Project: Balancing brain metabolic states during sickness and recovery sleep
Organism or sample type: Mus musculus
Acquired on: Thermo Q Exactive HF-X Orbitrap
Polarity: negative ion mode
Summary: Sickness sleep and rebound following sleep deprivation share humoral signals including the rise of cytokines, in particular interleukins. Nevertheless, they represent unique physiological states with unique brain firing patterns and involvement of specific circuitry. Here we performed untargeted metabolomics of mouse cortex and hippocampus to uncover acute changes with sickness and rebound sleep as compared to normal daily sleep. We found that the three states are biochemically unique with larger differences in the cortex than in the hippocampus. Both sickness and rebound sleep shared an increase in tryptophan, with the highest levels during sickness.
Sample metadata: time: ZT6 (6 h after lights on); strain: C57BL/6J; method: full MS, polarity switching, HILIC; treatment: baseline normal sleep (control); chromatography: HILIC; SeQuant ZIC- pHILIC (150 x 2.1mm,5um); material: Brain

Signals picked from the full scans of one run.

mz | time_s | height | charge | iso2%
117.056 | 108 | 8.3e5 | - | -
201.078 | 108 | 8.3e5 | - | -
113.036 | 108 | 8.2e5 | - | -
126.031 | 108 | 8.1e5 | - | -
146.046 | 108 | 7.5e5 | - | -
127.051 | 108 | 7.4e5 | - | -
199.062 | 108 | 7.0e5 | - | -
185.082 | 108 | 6.6e5 | - | -
119.035 | 108 | 6.6e5 | - | -
185.046 | 108 | 6.1e5 | - | -
215.068 | 108 | 5.9e5 | - | -
110.025 | 108 | 4.7e5 | - | -
112.052 | 108 | 4.5e5 | - | -
183.067 | 108 | 4.3e5 | - | -
82.030 | 108 | 4.1e5 | - | -
114.020 | 108 | 3.9e5 | - | -
169.052 | 108 | 3.9e5 | - | -
96.009 | 108 | 3.8e5 | - | -
94.030 | 108 | 3.7e5 | - | -
239.068 | 108 | 3.7e5 | - | -
156.067 | 108 | 3.7e5 | - | -
215.056 | 108 | 3.4e5 | - | -
213.078 | 108 | 3.4e5 | - | -
172.134 | 108 | 3.4e5 | - | -
359.030 | 108 | 3.4e5 | - | -
112.040 | 108 | 3.2e5 | - | -
170.082 | 108 | 3.0e5 | - | -
231.088 | 108 | 3.0e5 | - | -
143.035 | 108 | 2.8e5 | - | -
226.108 | 108 | 2.7e5 | - | -
112.999 | 108 | 2.5e5 | - | -
133.015 | 108 | 2.3e5 | - | -
208.065 | 108 | 2.2e5 | - | -
72.993 | 108 | 2.0e5 | - | -
316.140 | 108 | 1.9e5 | - | -
233.103 | 108 | 1.9e5 | - | -
155.036 | 108 | 1.8e5 | - | -
244.119 | 110 | 6.8e5 | - | -
202.039 | 110 | 6.6e5 | - | -
310.130 | 110 | 3.5e5 | - | -
